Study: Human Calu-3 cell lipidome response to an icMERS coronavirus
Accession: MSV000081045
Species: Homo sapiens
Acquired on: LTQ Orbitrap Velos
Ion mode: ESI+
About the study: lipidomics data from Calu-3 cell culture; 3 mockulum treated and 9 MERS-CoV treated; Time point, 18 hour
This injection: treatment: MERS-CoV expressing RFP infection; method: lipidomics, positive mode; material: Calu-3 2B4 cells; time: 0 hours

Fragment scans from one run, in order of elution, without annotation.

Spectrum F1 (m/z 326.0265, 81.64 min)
strong (>30%): 266.085 266.993 308.202
medium (5-30%): 267.915 284.262 290.340 307.351 309.277
weak (<5%): 135.119 165.168 172.193 181.093 193.145 204.155 206.200 251.257 264.192 269.199 281.212 282.185 285.028 295.240 298.276

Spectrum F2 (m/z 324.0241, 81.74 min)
strong (>30%): 264.086 264.981 306.256
medium (5-30%): 179.047 180.032 239.010 261.095 263.274 266.114 267.175 277.300 280.348 283.042 288.141 289.251 296.127 305.323 307.379
weak (<5%): 138.053 166.180 191.143 222.985 224.122 236.216 247.245 278.281 281.245 282.062

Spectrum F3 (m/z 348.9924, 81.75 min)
strong (>30%): 104.991 109.100 113.972 155.836 170.097 209.015 256.959 261.959 273.263 288.982

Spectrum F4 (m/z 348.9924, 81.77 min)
strong (>30%): 331.211
medium (5-30%): 133.043 151.100 163.053 173.067 195.081 225.140 229.104 261.216 264.316 267.064 285.092 289.040 291.258 292.150 293.264 307.106 313.210 332.130
weak (<5%): 111.004 157.191 172.105 198.940 209.129 222.054 233.217 303.229 305.205

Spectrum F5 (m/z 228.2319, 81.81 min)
strong (>30%): 128.050 168.048 170.094 210.108 211.148
medium (5-30%): 83.072 126.125 137.126 143.041 149.052 171.094 172.837 182.181 184.011 186.031 187.018 193.094 211.899
weak (<5%): 73.105 83.985 89.058 136.004 140.042 158.026 164.170 167.124 181.157 206.000

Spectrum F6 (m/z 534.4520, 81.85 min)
strong (>30%): 474.872 475.497 516.477 517.407
medium (5-30%): 193.999 269.065 296.332 349.306 385.978 405.173 430.385 433.345 447.465 449.158 450.145 452.211 453.020 454.189 458.305 461.218 472.527 473.899 476.484 477.218 490.493 493.148 498.607 499.320

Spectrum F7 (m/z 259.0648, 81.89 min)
strong (>30%): 156.885 185.226 199.036 217.196 241.223
medium (5-30%): 147.094 159.103 160.085 161.127 163.127 173.991 175.171 177.198 183.182 193.100 195.094 201.040 202.187 203.229 206.243 214.109 215.265 216.084 218.161 231.235 242.159 242.928 244.083

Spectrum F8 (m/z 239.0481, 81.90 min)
strong (>30%): 138.000 179.027 180.995 197.041
medium (5-30%): 116.968 117.971 156.011 162.000 182.154 195.036 196.040
weak (<5%): 120.973 124.113 133.087 138.985 139.111 180.011 196.169 221.117 221.131 221.153 221.203 222.185

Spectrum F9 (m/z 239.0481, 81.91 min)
strong (>30%): 179.011 197.011 221.131
medium (5-30%): 133.012 178.124 180.990 182.163 193.138 196.058 203.208
weak (<5%): 125.094 163.101 180.043 195.213 222.112

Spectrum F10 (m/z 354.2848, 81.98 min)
strong (>30%): 103.002 175.028 337.240
medium (5-30%): 294.096 296.256 312.197 336.246
weak (<5%): 182.994 202.977 257.218 267.083 269.326 270.044 278.178 282.327 285.057 293.238 294.896 297.189 318.220 319.158 326.093

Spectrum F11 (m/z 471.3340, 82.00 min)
strong (>30%): 411.149 413.152 453.297 454.247 462.421
medium (5-30%): 172.070 209.009 270.220 271.170 287.095 289.058 323.208 327.101 329.237 330.208 339.235 383.223 386.299 387.156 389.136 397.248 399.349 412.139 414.053 427.233 429.212 435.378 436.337

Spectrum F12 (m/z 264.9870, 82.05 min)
strong (>30%): 222.977 223.978 264.987
medium (5-30%): 221.993 224.979
weak (<5%): 247.242

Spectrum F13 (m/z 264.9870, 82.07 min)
strong (>30%): 247.221
medium (5-30%): 95.101 109.122 135.110 137.130 148.977 177.167 191.162 205.110 206.117 207.101 219.260 222.967 248.131
weak (<5%): 82.990 97.058 110.873 123.080 139.095 165.199 173.159 181.107 193.161 203.241 204.084 208.212 209.172 221.251

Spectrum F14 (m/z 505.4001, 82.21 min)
strong (>30%): 445.387 487.424 496.782
medium (5-30%): 123.011 284.867 319.168 340.171 347.148 367.361 411.371 416.269 417.440 419.249 420.169 423.989 428.353 431.365 443.386 444.787 446.245 447.240 460.507 463.240 469.655 488.464 497.519
weak (<5%): 293.113 392.785

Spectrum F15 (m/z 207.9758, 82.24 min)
strong (>30%): 207.976
weak (<5%): 95.073 97.088 98.096 124.843 125.071 148.112 151.121 154.837 162.128 166.086 190.123 190.159 191.117

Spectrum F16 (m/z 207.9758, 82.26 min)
strong (>30%): 150.178 151.116 167.111 180.168 190.110 191.131 192.031
medium (5-30%): 71.094 110.079 110.973 116.053 121.084 125.089 128.933 136.108 147.153 152.126 164.141 179.150
weak (<5%): 147.974 164.862

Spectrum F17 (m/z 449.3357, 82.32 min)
strong (>30%): 291.188 391.128 431.342 432.332
medium (5-30%): 85.097 99.102 141.082 141.983 143.065 221.130 223.090 289.247 290.220 295.268 308.225 309.212 343.265 361.269 364.347 375.249 387.187 388.994 393.345 396.378 405.363 413.385 421.417 433.211

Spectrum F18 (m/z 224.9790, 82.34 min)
strong (>30%): 207.092
medium (5-30%): 123.162 137.042 151.161 164.890 167.048 168.167 179.183 182.221 183.073 183.961 189.193 208.075
weak (<5%): 97.089 111.095 117.059 124.928 134.996 149.129 162.971 195.994 209.122 211.031

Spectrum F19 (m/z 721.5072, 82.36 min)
strong (>30%): 184.085 661.372 703.571 704.626
medium (5-30%): 185.018 295.006 302.121 375.372 402.375 421.287 437.195 474.530 538.665 580.773 595.472 633.732 636.352 637.149 639.548 659.719 675.804 678.757 679.519 685.492 686.768 691.477 702.753 705.568

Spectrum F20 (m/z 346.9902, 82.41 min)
strong (>30%): 329.283
medium (5-30%): 119.020 133.080 133.893 135.117 149.159 151.088 163.028 187.009 191.191 209.158 211.262 231.105 261.012 262.204 263.198 265.064 273.192 287.205 288.060 289.090 301.326 303.236 304.187 304.810 319.314 330.305 333.005

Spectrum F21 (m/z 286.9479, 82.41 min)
strong (>30%): 104.992
medium (5-30%): 177.067
weak (<5%): 149.867 160.977 204.957 222.971 224.964 226.822

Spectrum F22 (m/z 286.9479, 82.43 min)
strong (>30%): 104.992 227.219 269.196
medium (5-30%): 128.951 139.159 154.982 161.006 177.052 179.217 187.075 197.172 198.157 205.019 229.084 241.185 243.928 245.142 268.220 270.154 271.330
weak (<5%): 109.143 169.115 209.150 213.106 228.184 243.130 255.317 259.128

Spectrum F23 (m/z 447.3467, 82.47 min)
strong (>30%): 141.018 289.041 307.118
medium (5-30%): 85.020 99.020 148.922
weak (<5%): 429.429 431.179

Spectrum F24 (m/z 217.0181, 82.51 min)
strong (>30%): 154.958 157.057 173.040 199.045
medium (5-30%): 59.084 111.006 114.960 125.159 129.001 134.901 145.091 157.963 161.037 171.019 175.092 182.036 189.017 200.069
weak (<5%): 130.032 149.004 159.060 163.016 183.086

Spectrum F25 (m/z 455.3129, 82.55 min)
strong (>30%): 455.310
weak (<5%): 181.062 209.261 227.252 251.121 267.210 269.025 284.224 307.238 315.143 323.322 325.257 329.133 349.267 357.206 365.254 367.323 370.044 371.155 373.129 381.358 395.356 396.181 397.151 413.352 419.439 427.129 446.919

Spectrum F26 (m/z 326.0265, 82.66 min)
strong (>30%): 266.035 266.998 308.259
medium (5-30%): 183.147 265.087 268.211 291.316 307.309 309.210
weak (<5%): 123.048 177.108 190.167 196.246 208.169 236.163 239.137 240.891 248.238 254.166 270.190 284.349 290.275 298.315 310.198

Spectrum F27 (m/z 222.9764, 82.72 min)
strong (>30%): 163.149 205.105
medium (5-30%): 113.087 125.096 139.023 140.076 141.025 147.156 164.966 177.120 179.075 181.141 182.036 183.029 185.123 187.234 206.162 207.171
weak (<5%): 81.095 105.050 109.003 111.050 138.012 150.198 163.921 166.142 167.171 195.249

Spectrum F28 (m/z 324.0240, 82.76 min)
strong (>30%): 263.926 265.025 266.085 306.345
medium (5-30%): 124.954 180.076 225.154 226.116 236.243 237.255 238.993 249.254 250.139 261.175 262.261 267.020 278.164 281.240 282.142 288.235 289.306 305.234 307.277
weak (<5%): 161.066 176.965 179.125 223.939 243.081

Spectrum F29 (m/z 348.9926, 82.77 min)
strong (>30%): 104.992 106.091 120.887 123.118 207.964 221.078 288.982 319.219 341.867

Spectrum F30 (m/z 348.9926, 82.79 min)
strong (>30%): 289.170 331.294
medium (5-30%): 140.160 149.113 150.111 151.152 163.177 167.032 178.167 179.147 187.023 191.032 195.194 244.977 247.309 264.034 267.057 285.216 291.183 295.321 303.322 306.241 307.236 313.288 322.246 330.367 332.345 340.984

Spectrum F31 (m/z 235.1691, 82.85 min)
strong (>30%): 192.977 217.141
medium (5-30%): 175.085 179.119 189.174 218.023
weak (<5%): 95.097 111.086 137.107 139.087 151.026 177.123 194.047 207.044

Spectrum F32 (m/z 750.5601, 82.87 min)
strong (>30%): 364.331 387.399 390.369 707.621 732.686 733.608
medium (5-30%): 368.352 392.391 455.345 459.235 462.464 506.439 523.167 576.491 609.783 613.773 616.101 657.940 665.321 667.330 691.360 692.539 693.205 706.760 714.603 718.721 732.068 741.557

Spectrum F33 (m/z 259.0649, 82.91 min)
strong (>30%): 199.195 216.238 217.136 241.085 242.164
medium (5-30%): 72.021 121.022 125.014 143.169 149.123 151.079 156.943 161.073 164.197 174.043 175.115 177.045 189.204 193.184 200.057 201.190 203.171 214.271 215.119 224.098 231.217 232.273 237.792

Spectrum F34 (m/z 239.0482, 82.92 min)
strong (>30%): 138.000 162.000 179.027 180.995 196.039 197.041
medium (5-30%): 116.968 117.971 156.011 182.154 195.037
weak (<5%): 124.112 133.086 135.983 138.985 164.144 180.011 196.170 221.203 222.185

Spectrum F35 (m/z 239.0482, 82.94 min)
strong (>30%): 178.964 196.987 221.131
medium (5-30%): 124.136 133.064 181.104 182.162 195.988 222.186
weak (<5%): 123.107 138.101 151.046 177.040 180.077 193.114 195.120 203.233 211.044

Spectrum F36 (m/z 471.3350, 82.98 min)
strong (>30%): 397.306 411.178 453.323 454.404
medium (5-30%): 208.891 239.067 267.137 270.266 271.194 277.292 287.034 295.175 297.313 309.153 311.216 330.237 339.255 341.293 370.124 383.338 386.207 390.295 412.423 413.360 414.326 428.294 435.373 462.783

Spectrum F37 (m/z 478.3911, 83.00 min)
strong (>30%): 335.316 419.251 420.299 460.496 461.363
medium (5-30%): 292.304 297.141 307.248 365.354 375.436 379.394 389.367 391.417 393.215 396.211 397.087 402.364 403.402 405.395 418.274 421.289 422.475 433.896 443.307 449.467 462.322 469.778 471.086

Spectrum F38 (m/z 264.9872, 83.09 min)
strong (>30%): 222.977 223.978 264.987
medium (5-30%): 224.979
weak (<5%): 221.993

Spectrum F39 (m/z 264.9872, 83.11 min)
strong (>30%): 247.125
medium (5-30%): 149.131 177.070 181.128 191.119 205.082 207.011 209.121 223.106 237.237 248.081
weak (<5%): 95.073 104.983 111.123 122.924 135.063 137.045 151.129 153.102 163.118 165.063 167.209 173.092 195.146 204.132 221.265 222.098 229.175

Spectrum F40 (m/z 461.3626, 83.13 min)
strong (>30%): 85.109 140.967 155.065 289.019 302.977 307.219 443.343
medium (5-30%): 83.065 99.075 148.986 178.076 258.043 291.209 301.269 313.124 321.222 377.158 387.273 401.115 402.166 403.212 405.045 415.500 417.213 418.373 425.174 444.322 452.978

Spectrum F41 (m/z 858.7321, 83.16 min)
strong (>30%): 184.000
medium (5-30%): 594.650 774.104 798.922 799.843 822.416 840.953 841.657
weak (<5%): 479.671 541.667 573.620 575.086 580.760 651.715 662.161 675.656 686.451 699.379 717.840 738.909 800.697 813.560 814.406 815.715 823.155 842.463

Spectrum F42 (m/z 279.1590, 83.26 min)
strong (>30%): 167.035 205.074 261.210
medium (5-30%): 81.061 148.976 164.214 165.110 172.196 177.138 195.141 204.083 207.261 219.054 220.100 221.199 223.159 233.173 236.188 237.144 243.235 251.202 262.210
weak (<5%): 113.125 135.062 151.187 163.121 191.203 222.097

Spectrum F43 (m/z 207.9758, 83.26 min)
strong (>30%): 207.976
weak (<5%): 99.090 151.122 166.086 190.123 191.071 191.118 195.041 196.156 205.116

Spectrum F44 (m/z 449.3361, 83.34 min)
strong (>30%): 141.080 290.280 389.296 431.433
medium (5-30%): 85.079 99.107 100.114 142.098 143.158 289.193 291.236 308.178 309.308 390.344 391.223 405.377 413.478 414.345 421.465 432.350 441.226
weak (<5%): 267.035 269.231 343.057 363.184 365.282 393.330 408.379

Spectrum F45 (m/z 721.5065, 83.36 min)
strong (>30%): 184.005 636.194 661.628 702.726 703.752 704.678
medium (5-30%): 307.079 323.267 408.229 515.345 516.703 534.611 547.416 559.341 575.460 580.635 591.420 621.571 637.263 639.323 660.717 662.772 663.679 683.476 693.903 700.249 705.634 712.943

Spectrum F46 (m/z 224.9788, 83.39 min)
strong (>30%): 179.139 207.162
medium (5-30%): 124.126 151.135 165.189 167.098 182.225 183.164 184.113 206.168 208.212
weak (<5%): 83.002 95.083 111.133 112.059 115.106 123.032 137.076 139.072 140.002 155.098 163.197 164.097 168.176 171.195 197.147

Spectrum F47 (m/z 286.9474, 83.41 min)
strong (>30%): 104.992 177.068
weak (<5%): 110.860 125.891 148.168 171.065 198.777 202.077 222.226 225.174 245.078 283.254

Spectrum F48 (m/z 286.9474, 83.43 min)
strong (>30%): 104.961 269.100
medium (5-30%): 122.984 163.012 175.088 177.122 204.952 224.981 227.084 227.925 228.947 230.249 240.150 244.017 245.023 251.151 255.203 270.120
weak (<5%): 115.052 129.036 165.202 187.142 201.067 210.239 213.107 226.188 231.079 243.012

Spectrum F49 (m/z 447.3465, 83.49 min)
strong (>30%): 141.016 289.081 307.140
medium (5-30%): 85.019 99.024 148.924 429.393
weak (<5%): 287.927 431.033

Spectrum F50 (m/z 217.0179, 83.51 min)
strong (>30%): 155.082 157.118 173.062 199.069
medium (5-30%): 111.115 115.003 128.981 130.133 135.058 158.020 159.094 174.853 183.156 189.049 200.105
weak (<5%): 59.074 127.080 147.187 209.837

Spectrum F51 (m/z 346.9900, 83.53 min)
strong (>30%): 289.050 329.279
medium (5-30%): 97.090 119.020 123.014 177.202 179.145 187.059 189.036 191.090 197.059 203.169 207.154 227.201 233.185 259.212 261.175 265.021 273.333 286.926 287.937 301.143 304.091 311.237 312.239 316.771 319.331 330.120
